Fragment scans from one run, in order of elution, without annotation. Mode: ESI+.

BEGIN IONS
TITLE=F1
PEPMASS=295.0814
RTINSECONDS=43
107.051 4
115.054 7
129.069 5
131.048 6
135.043 40
139.037 13
143.050 9
147.042 18
149.057 5
157.062 7
159.044 4
161.058 27
163.038 100
164.041 8
171.044 5
175.036 12
175.082 5
177.053 13
185.059 5
187.042 6
189.055 27
193.050 15
201.054 7
203.068 6
205.046 6
213.052 9
217.047 8
231.064 8
END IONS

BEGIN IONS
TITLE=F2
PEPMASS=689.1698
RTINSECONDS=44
163.040 20
185.019 3
197.043 23
211.099 2
215.052 10
317.055 4
335.021 3
335.073 100
336.077 19
337.084 2
353.088 5
377.085 32
378.088 5
405.047 3
447.062 4
483.077 2
END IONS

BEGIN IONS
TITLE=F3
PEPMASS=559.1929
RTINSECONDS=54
146.060 10
159.091 4
163.038 4
188.070 100
189.074 12
205.097 32
206.099 3
END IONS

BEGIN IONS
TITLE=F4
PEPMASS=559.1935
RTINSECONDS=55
146.060 8
159.092 3
163.039 4
188.070 100
189.074 12
205.096 29
206.100 5
END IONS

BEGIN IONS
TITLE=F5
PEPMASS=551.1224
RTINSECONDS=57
117.034 3
135.043 9
145.027 7
163.038 100
164.042 10
188.071 4
218.992 2
237.003 2
255.015 2
273.029 3
305.029 2
323.038 2
333.021 2
365.054 2
375.039 2
393.045 5
411.060 9
412.063 3
429.069 19
430.072 3
447.083 3
479.082 2
523.079 3
END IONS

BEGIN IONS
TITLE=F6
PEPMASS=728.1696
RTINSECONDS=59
163.038 99
164.043 8
185.019 5
215.052 15
355.102 10
356.104 2
359.072 4
377.085 100
378.087 13
622.028 2
END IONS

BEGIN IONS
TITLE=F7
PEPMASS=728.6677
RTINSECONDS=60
163.038 80
164.042 10
185.021 8
197.042 4
215.050 12
355.099 6
359.073 4
377.084 100
378.088 12
379.093 3
622.026 3
END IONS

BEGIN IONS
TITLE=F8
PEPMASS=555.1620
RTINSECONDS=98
144.080 100
145.086 9
188.072 5
217.097 81
218.102 10
END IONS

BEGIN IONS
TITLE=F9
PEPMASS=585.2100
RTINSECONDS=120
130.064 3
158.096 45
159.100 6
188.071 13
189.074 2
214.086 33
215.090 5
231.113 100
232.116 17
END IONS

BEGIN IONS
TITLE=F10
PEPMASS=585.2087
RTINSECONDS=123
130.065 3
158.096 46
159.099 7
168.079 3
188.070 12
214.086 33
215.089 5
231.113 100
232.115 18
END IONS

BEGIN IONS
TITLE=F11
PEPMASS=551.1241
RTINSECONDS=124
135.043 5
145.027 5
163.039 100
164.042 12
195.087 10
249.028 4
255.017 2
273.028 7
374.076 4
387.060 2
393.050 6
405.072 6
411.060 13
412.065 3
429.072 15
447.083 4
END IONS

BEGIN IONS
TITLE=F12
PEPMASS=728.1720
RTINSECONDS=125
163.039 69
164.042 7
355.102 15
356.105 2
374.076 6
377.084 100
378.088 11
429.073 2
585.112 3
END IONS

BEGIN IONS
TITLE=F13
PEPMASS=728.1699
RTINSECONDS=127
163.039 69
164.042 7
215.053 2
355.103 14
356.106 2
359.074 2
374.077 7
377.085 100
378.089 11
429.071 2
585.113 4
END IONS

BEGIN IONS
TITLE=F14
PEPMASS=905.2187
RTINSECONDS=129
163.039 100
164.042 10
374.077 87
375.079 10
376.075 2
383.079 3
405.073 3
411.059 4
429.071 6
551.123 63
551.625 33
552.125 13
552.630 4
553.129 3
567.104 4
585.114 20
586.118 5
603.124 4
747.147 31
748.148 12
749.147 3
END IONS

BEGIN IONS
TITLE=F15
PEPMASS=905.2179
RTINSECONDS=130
163.039 100
164.042 10
374.076 79
375.079 10
383.079 5
405.068 3
411.064 4
429.071 5
551.122 51
551.625 31
552.126 13
552.628 3
567.104 6
585.111 20
586.117 5
591.104 2
747.145 26
748.152 9
749.153 3
END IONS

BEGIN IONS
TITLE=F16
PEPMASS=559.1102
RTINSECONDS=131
135.043 6
163.039 100
164.042 11
345.002 3
377.091 5
378.993 6
409.022 11
410.023 4
END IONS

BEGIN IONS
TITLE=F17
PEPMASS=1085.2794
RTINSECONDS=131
163.039 16
374.076 19
377.085 100
378.088 16
379.091 2
551.124 23
551.625 15
552.127 5
585.113 3
747.146 4
END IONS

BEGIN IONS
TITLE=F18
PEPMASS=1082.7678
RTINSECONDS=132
163.038 16
374.076 22
377.085 100
378.087 14
551.124 29
551.626 16
552.127 7
585.114 3
747.144 6
END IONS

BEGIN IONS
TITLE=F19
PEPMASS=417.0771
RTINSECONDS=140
135.042 11
145.027 15
163.038 100
164.040 7
223.020 6
249.029 5
255.017 9
273.028 11
343.040 6
369.045 4
END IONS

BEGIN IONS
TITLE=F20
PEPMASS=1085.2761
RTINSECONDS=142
163.038 29
164.043 3
355.102 2
374.076 11
377.084 100
378.088 17
379.089 3
551.123 14
551.624 8
552.127 3
747.145 12
748.146 4
END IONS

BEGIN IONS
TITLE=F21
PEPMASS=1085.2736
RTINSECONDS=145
163.039 26
164.042 3
355.101 3
374.077 8
377.085 100
378.088 18
379.088 3
551.122 5
551.624 4
747.145 9
748.152 3
END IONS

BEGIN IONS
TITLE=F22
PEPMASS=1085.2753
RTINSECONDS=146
163.039 26
164.041 4
355.102 3
374.077 5
377.085 100
378.089 18
379.088 3
551.126 5
551.626 2
747.144 8
748.148 3
END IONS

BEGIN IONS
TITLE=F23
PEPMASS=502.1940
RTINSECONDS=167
121.028 7
148.063 45
163.043 6
202.110 11
220.120 36
221.116 5
382.171 13
502.196 100
END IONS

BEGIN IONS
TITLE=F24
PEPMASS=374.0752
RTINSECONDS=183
117.031 4
129.102 5
135.041 15
145.027 10
163.038 100
164.042 6
187.019 2
215.056 2
218.995 3
237.004 7
255.018 6
273.029 4
359.072 2
END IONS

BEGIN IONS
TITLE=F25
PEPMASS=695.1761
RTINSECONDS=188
135.042 3
144.012 2
145.030 3
147.046 2
162.021 9
163.038 100
164.042 11
179.048 23
180.051 4
181.045 2
337.090 8
361.089 11
END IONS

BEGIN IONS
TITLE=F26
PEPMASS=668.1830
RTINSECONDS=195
152.056 100
153.059 6
163.038 13
216.091 2
393.154 6
395.098 8
540.016 4
558.016 2
622.029 96
623.026 11
624.027 2
END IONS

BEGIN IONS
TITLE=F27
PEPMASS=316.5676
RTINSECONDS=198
89.039 6
107.046 3
117.033 14
118.038 3
124.987 5
129.101 4
135.044 34
136.044 3
143.001 8
145.029 15
149.058 8
161.011 7
163.038 100
164.041 8
170.997 3
179.023 3
185.015 3
193.016 4
203.023 4
207.018 3
211.029 7
218.996 10
237.008 24
255.017 21
256.024 4
273.028 45
274.033 3
291.036 5
END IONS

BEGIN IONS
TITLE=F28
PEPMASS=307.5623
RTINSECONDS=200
84.077 3
89.039 7
117.031 12
124.989 5
129.103 4
135.044 28
143.003 7
145.028 24
146.031 5
161.011 6
163.039 100
164.040 10
175.039 4
193.013 4
203.023 5
207.066 5
211.026 5
218.998 5
229.041 3
231.021 4
237.006 19
251.090 14
252.978 5
255.016 22
267.040 4
273.027 28
END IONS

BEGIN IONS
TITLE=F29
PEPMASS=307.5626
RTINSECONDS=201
89.039 5
117.032 7
124.988 4
135.044 35
136.076 4
143.003 7
145.027 18
158.995 4
161.012 7
163.038 100
164.042 11
167.000 4
169.016 7
175.040 7
179.024 6
185.013 5
207.062 6
218.993 4
231.014 8
237.007 18
251.090 17
252.977 6
255.016 20
273.025 34
END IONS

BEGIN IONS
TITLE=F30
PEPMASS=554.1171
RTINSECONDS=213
135.044 7
145.028 5
163.038 100
164.042 9
197.042 3
273.031 2
331.082 2
359.074 15
377.083 3
393.049 2
395.094 4
411.060 3
539.117 4
END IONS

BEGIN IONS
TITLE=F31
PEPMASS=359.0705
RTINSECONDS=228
98.974 8
117.032 9
120.081 4
124.989 7
135.044 25
137.055 8
143.001 6
145.027 12
161.012 11
163.038 88
164.042 7
187.076 8
200.988 8
203.018 5
218.997 32
237.007 44
238.017 6
255.017 46
256.020 10
273.028 4
287.055 100
288.059 18
289.060 4
333.029 7
END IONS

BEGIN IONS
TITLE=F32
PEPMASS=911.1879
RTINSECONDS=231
287.055 100
288.058 15
289.060 2
449.108 27
450.111 6
463.087 24
464.092 6
END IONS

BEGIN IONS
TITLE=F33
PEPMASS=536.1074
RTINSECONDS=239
129.104 2
135.045 11
145.027 7
146.034 3
163.038 100
164.042 9
179.030 2
187.026 2
213.005 2
215.052 2
218.996 2
237.007 5
255.016 7
273.028 11
333.036 2
345.045 2
359.072 10
375.036 3
377.084 16
378.087 4
393.046 6
411.060 7
429.077 3
435.068 2
END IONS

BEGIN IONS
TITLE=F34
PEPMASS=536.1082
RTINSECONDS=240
135.043 9
145.028 9
163.038 100
164.041 9
189.008 2
197.042 3
231.016 3
237.004 5
255.017 7
273.026 8
359.075 11
360.075 2
375.038 3
377.084 14
393.048 9
411.059 7
END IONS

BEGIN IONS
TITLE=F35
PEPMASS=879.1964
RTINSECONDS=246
163.038 100
164.041 12
227.180 4
271.060 16
447.096 6
499.126 11
500.120 4
END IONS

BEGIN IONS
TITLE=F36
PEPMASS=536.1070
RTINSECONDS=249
117.032 2
135.043 11
136.045 2
137.060 2
145.029 8
163.039 100
164.042 11
185.020 3
218.996 3
237.009 5
255.018 9
273.029 15
287.053 5
337.091 2
341.061 3
359.072 6
375.042 3
377.084 20
378.087 3
393.053 4
411.061 8
429.073 6
END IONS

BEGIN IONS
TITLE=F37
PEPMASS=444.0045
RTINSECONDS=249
86.096 4
120.082 3
129.102 9
130.066 5
159.092 6
163.040 2
173.127 5
213.085 7
271.059 100
272.063 10
287.054 23
315.204 3
441.209 4
END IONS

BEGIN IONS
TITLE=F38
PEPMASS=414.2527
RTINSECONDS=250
72.082 5
86.095 7
120.080 100
121.085 11
129.102 8
135.041 4
143.123 4
163.041 15
166.086 7
219.148 45
265.152 5
282.114 10
END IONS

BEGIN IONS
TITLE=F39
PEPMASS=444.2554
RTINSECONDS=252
120.081 5
129.099 3
159.091 3
163.039 3
173.128 3
233.080 6
271.060 100
272.065 8
287.055 59
441.246 3
END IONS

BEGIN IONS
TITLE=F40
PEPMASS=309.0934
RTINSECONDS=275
97.030 3
119.049 16
147.044 100
148.046 7
155.036 3
156.043 4
163.036 3
169.049 2
170.057 7
206.082 4
207.094 4
217.078 5
227.126 26
263.082 32
264.083 4
281.088 4
287.057 10
288.056 4
END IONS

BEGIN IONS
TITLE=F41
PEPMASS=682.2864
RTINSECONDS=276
136.078 3
147.044 5
163.038 7
175.039 4
177.052 3
179.070 12
207.064 27
208.067 3
221.081 100
222.084 14
287.056 4
403.139 6
623.213 18
624.218 6
682.287 19
END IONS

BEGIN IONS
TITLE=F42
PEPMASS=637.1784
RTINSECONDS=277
129.102 4
163.038 5
271.060 4
301.070 100
302.073 18
303.049 12
304.051 6
505.132 3
END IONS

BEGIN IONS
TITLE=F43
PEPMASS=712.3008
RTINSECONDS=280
120.081 2
129.103 3
136.074 2
147.043 8
161.058 3
163.039 23
164.041 3
175.037 30
175.073 3
176.041 7
179.072 8
193.083 2
207.063 29
208.070 3
251.091 100
252.093 17
253.096 3
271.063 3
327.122 4
337.094 5
338.097 2
339.099 3
353.127 3
355.120 4
403.143 5
653.225 5
712.295 14
END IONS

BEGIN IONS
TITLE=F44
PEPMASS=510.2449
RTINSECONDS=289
111.043 3
137.060 32
138.063 2
203.180 4
216.062 2
231.174 9
232.177 3
249.185 16
250.187 4
277.180 100
278.182 18
295.190 6
320.222 9
321.226 3
351.216 52
352.220 14
353.220 2
369.228 3
431.183 16
432.189 4
449.196 2
474.225 5
492.235 10
493.237 3
510.249 2
END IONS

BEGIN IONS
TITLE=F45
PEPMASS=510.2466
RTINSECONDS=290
111.044 5
135.117 2
137.059 47
138.062 4
147.116 3
149.097 2
175.113 3
179.108 2
203.179 5
216.066 3
221.189 3
231.174 12
232.177 2
249.184 23
250.187 5
277.179 100
278.182 20
279.185 3
295.191 7
320.221 10
321.226 2
351.217 51
352.221 14
369.226 2
431.183 12
432.187 3
474.226 4
492.237 8
END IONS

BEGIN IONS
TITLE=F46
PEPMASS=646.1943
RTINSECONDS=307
86.098 3
117.034 3
120.082 4
130.065 100
131.067 10
147.045 5
163.039 38
164.039 4
175.040 3
264.102 12
292.097 33
337.096 4
350.146 4
END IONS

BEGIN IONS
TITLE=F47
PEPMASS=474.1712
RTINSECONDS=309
130.050 3
133.010 3
137.040 2
144.083 3
145.060 7
153.070 3
155.081 2
165.069 7
166.078 8
168.080 3
184.037 4
184.105 2
194.102 2
199.059 7
201.071 3
208.112 5
209.042 3
225.070 5
240.082 2
242.100 5
259.122 4
335.189 40
336.193 9
345.125 4
353.200 100
354.203 17
371.208 7
372.217 3
END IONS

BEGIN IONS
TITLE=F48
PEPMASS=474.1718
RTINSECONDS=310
137.044 9
145.059 14
152.064 12
153.067 6
163.039 5
165.068 13
166.077 15
167.081 8
182.099 7
184.037 9
184.110 6
197.040 7
199.058 9
200.058 6
201.068 6
208.110 6
210.047 6
223.057 8
225.071 8
240.085 10
242.098 14
335.191 49
336.192 9
353.199 100
354.202 27
355.202 7
371.210 8
455.260 6
END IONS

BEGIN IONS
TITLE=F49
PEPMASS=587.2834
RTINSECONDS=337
149.130 4
163.038 5
271.032 3
283.246 6
289.059 8
543.290 10
544.302 4
545.299 3
587.282 100
END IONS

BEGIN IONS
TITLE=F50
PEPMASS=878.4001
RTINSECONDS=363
308.125 100
309.128 21
326.135 19
327.139 4
593.265 3
END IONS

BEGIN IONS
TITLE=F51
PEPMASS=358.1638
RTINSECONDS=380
97.028 9
98.973 7
112.992 10
116.985 8
131.001 30
146.996 8
147.031 23
149.011 59
156.036 100
158.994 14
167.023 31
170.996 9
173.015 9
177.006 25
189.005 10
191.023 15
203.023 15
219.017 11
228.057 16
233.033 8
237.063 16
277.138 18
279.039 8
293.052 18
311.066 28
317.179 19
335.188 14
358.164 17
END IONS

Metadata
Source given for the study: food metagenome
MS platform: maXis
Material: artichoke
Method: dilution 1x
Data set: GFOP - subsets - Qemistree
Tags: food, global foodomics
